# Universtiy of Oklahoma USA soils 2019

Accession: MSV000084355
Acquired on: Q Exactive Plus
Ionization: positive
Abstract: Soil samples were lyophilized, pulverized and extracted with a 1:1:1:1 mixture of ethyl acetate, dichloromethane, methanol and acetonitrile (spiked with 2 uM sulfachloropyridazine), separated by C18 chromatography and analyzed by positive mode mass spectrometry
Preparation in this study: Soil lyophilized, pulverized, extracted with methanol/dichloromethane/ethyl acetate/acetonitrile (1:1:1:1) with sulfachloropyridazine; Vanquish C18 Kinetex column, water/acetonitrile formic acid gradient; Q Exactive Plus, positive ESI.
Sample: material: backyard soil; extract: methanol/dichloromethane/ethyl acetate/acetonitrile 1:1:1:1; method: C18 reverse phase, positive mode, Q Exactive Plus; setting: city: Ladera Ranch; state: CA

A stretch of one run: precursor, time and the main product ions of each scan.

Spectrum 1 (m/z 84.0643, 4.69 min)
50.042/3
55.055/4
56.050/100

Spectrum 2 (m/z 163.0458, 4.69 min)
56.966/2
76.928/1
80.946/8
84.960/5
97.008/1
97.992/1
98.956/3
102.970/1
105.034/5
107.086/1
116.966/15
122.019/7
138.034/6
139.982/27
140.030/100
163.046/51

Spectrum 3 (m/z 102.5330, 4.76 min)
56.965/100
70.013/8
79.018/42
88.023/18

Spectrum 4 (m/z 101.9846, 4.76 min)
56.965/100
70.013/12
79.018/54
88.024/22

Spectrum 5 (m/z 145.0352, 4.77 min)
60.987/4
62.930/2
78.997/7
84.960/2
97.008/10
104.009/3
120.024/1
121.966/5
122.019/100
140.029/2
145.035/12

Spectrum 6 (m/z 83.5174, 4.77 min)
50.198/20
54.777/18
56.050/42
58.303/24
70.589/21
70.593/100
77.024/20

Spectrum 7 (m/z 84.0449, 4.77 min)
56.050/20
84.045/100

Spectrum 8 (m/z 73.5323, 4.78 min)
53.764/9
56.050/100
57.034/24
57.045/9
58.728/9
70.276/9
71.433/41

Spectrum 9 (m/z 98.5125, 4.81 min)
56.965/100
70.066/1

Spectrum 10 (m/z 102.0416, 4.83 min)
56.965/100
70.013/12
79.018/44
88.024/17

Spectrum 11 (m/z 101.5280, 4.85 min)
56.965/100
59.061/2
61.008/1
70.013/16
79.018/49
88.024/17
97.992/1

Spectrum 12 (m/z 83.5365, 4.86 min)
50.040/21
54.190/17
56.050/100

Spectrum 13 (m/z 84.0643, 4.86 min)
56.050/100
57.071/3
67.055/5

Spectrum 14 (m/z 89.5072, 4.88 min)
61.029/22
72.045/22
72.081/100

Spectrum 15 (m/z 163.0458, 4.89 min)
80.945/6
84.960/4
98.956/3
103.054/1
105.034/6
107.086/1
116.966/13
122.019/6
138.034/5
139.982/24
140.030/100
163.046/53

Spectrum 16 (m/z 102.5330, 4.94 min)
56.965/100
70.013/13
79.018/37
88.024/16
97.029/1

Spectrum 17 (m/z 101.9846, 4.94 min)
56.966/100
70.013/13
79.018/48
88.024/25

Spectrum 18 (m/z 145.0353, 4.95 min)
60.987/5
62.930/2
78.998/7
84.960/2
97.008/11
99.004/2
104.009/3
120.024/1
121.966/5
122.019/100
140.030/1
145.035/13

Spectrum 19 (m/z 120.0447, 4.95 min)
58.066/6
60.060/6
92.050/6
102.092/100
120.045/12

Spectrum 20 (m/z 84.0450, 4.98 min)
56.050/22
84.045/100

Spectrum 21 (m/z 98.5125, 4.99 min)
56.965/100
70.066/1

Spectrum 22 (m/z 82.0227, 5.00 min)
56.965/100
62.937/3
79.019/5

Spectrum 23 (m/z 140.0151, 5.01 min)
56.966/29
57.936/3
74.097/100
114.089/4
116.972/9
134.966/2

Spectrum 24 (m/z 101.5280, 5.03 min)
56.965/100
59.061/2
61.008/1
70.013/16
79.018/47
88.023/16
97.992/1

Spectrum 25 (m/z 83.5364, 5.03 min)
56.050/100
63.371/21
70.429/96
70.432/31
76.299/26
81.423/21

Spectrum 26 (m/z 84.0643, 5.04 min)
56.050/100

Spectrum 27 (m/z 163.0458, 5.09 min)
57.071/1
80.946/6
81.070/1
84.960/4
98.956/1
105.034/5
116.966/10
122.019/6
123.080/1
129.062/2
138.034/7
139.982/23
140.030/100
163.046/50

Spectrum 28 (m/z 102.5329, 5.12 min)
56.966/100
70.013/8
79.018/47
88.024/21

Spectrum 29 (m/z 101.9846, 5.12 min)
56.965/100
70.013/13
79.018/47
88.024/25

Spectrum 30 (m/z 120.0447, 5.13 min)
70.931/12
74.060/8
87.114/7
102.092/100
120.044/15

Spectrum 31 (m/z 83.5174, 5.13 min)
56.050/100
67.560/19
72.227/30
72.551/24

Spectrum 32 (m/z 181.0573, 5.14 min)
55.055/5
56.965/100
70.942/5
79.055/4
84.960/30
95.086/5
97.992/15
98.976/29
111.969/35
116.002/7
116.972/7
116.986/27
129.979/6
134.996/20
139.038/6
157.975/4
158.013/6
181.057/6

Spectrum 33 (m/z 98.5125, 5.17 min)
56.965/100
70.066/1

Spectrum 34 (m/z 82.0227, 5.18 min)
56.965/100
58.505/4
59.804/3
67.510/18
71.130/12
76.516/5
79.019/5

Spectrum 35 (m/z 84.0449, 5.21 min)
56.050/22
84.045/100

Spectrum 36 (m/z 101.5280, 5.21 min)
56.965/100
59.061/2
61.008/1
70.013/15
79.018/49
88.024/16
97.992/1

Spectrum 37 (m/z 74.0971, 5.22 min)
56.050/21
57.034/9
57.060/1
57.071/2
69.022/1
74.097/100

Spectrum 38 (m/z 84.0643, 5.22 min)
54.080/4
56.050/100

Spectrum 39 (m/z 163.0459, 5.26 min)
76.929/1
80.946/6
84.960/5
93.070/2
98.956/2
105.034/5
116.966/11
122.019/9
138.034/8
139.982/19
140.030/100
163.046/55

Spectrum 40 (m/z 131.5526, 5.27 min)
60.987/3
69.070/2
78.998/5
80.993/4
86.097/33
97.008/13
99.004/49
104.009/4
122.019/100

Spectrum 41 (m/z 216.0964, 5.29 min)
56.965/29
57.071/100
70.051/4
95.049/4
157.026/8
165.049/17
193.018/6
193.081/5
209.078/4
211.029/5
213.748/4

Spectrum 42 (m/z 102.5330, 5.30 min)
56.965/100
67.895/1
70.013/8
71.043/4
74.932/1
79.018/36
88.024/15

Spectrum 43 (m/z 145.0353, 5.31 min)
60.987/4
62.930/3
78.998/8
84.960/2
97.008/13
99.004/1
104.009/4
120.024/2
121.966/7
122.019/100
140.030/2
145.035/16

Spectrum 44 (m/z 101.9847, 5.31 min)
56.965/100
70.013/12
79.018/54
88.024/23
97.029/1

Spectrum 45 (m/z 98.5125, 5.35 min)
56.965/100
57.045/1

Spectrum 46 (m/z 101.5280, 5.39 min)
56.965/100
59.061/3
61.008/1
70.013/15
79.018/48
88.024/17
97.992/1

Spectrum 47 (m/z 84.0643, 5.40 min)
56.050/100
72.074/9

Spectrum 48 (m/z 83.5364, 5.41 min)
50.952/18
55.559/18
56.050/41
56.780/21
61.235/19
70.491/100
76.192/21

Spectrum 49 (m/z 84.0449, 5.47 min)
56.050/19
61.003/1
67.055/1
80.066/1
84.045/100

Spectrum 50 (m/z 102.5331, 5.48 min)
56.966/100
58.962/1
70.013/12
79.018/47
88.024/18

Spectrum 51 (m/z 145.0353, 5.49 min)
60.987/3
62.930/3
78.998/7
84.960/2
97.008/13
99.004/1
103.956/1
104.009/3
120.023/2
121.966/9
122.019/100
140.030/2
145.035/17

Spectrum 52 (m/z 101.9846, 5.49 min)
56.965/100
70.013/12
79.018/50
88.024/21

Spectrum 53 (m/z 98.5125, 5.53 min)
56.965/100
57.045/1
70.066/1

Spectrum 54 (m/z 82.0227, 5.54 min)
56.965/100
58.907/5

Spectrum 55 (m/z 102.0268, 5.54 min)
56.965/100
70.013/12
79.018/47
88.024/26

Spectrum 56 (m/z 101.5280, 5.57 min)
56.965/100
59.061/3
61.008/1
70.013/15
79.018/49
88.024/16
97.992/2

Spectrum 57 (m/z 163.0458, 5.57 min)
80.946/5
84.960/4
105.034/4
107.086/2
116.966/7
121.064/1
121.102/1
122.019/9
138.034/9
139.982/14
140.030/100
163.046/54

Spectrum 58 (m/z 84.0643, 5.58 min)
56.050/100
72.072/6

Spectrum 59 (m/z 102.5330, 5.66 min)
56.965/100
58.961/1
70.013/10
79.018/38
88.023/18

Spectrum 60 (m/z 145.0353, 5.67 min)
60.987/3
62.930/4
78.998/6
80.993/1
84.960/2
97.008/12
99.004/2
103.956/1
104.009/4
120.023/2
121.966/9
122.019/100
140.030/2
145.035/18

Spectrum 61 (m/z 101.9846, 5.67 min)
56.965/100
70.013/11
79.018/45
88.024/18

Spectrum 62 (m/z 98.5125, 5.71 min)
56.965/100
57.045/1
70.066/1
71.050/1

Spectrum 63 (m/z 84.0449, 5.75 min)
51.061/1
54.901/1
56.050/18
74.994/1
84.045/100

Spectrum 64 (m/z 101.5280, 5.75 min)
56.965/100
59.061/3
61.008/1
70.013/14
79.018/45
88.024/16
97.992/1

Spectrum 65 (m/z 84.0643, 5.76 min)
56.050/100
56.913/4
72.073/6

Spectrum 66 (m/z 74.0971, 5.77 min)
56.050/17
57.034/8
57.071/1
74.097/100

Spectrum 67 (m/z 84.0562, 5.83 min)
56.050/63
84.056/100

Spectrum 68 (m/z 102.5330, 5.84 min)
56.965/100
59.971/1
70.013/9
79.018/35
83.083/1
88.023/19

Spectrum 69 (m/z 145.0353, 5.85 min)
60.987/3
62.930/5
78.997/6
84.960/2
97.008/12
99.003/1
103.956/2
104.009/4
120.024/3
121.966/11
122.019/100
140.030/2
145.035/20

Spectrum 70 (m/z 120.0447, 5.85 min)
67.945/5
74.060/6
102.092/100
103.054/6
120.045/10

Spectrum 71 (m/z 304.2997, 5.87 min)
56.965/3
57.071/18
58.066/1
69.034/1
69.071/2
71.086/15
84.960/2
85.102/3
91.055/100
105.034/2
110.147/1
113.060/13
136.112/75
156.175/2
158.190/2
226.894/2
268.300/14
304.303/56

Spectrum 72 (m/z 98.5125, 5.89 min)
56.965/100
57.045/1
70.066/1

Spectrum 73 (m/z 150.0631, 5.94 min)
56.965/1
95.050/1
96.053/4
99.004/3
105.034/26
106.037/82
109.076/1
110.084/2
122.019/8
132.003/1
140.029/1
145.035/1
150.063/100

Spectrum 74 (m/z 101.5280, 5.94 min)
56.965/100
59.061/4
61.008/1
70.013/15
79.018/47
88.023/16
97.992/1
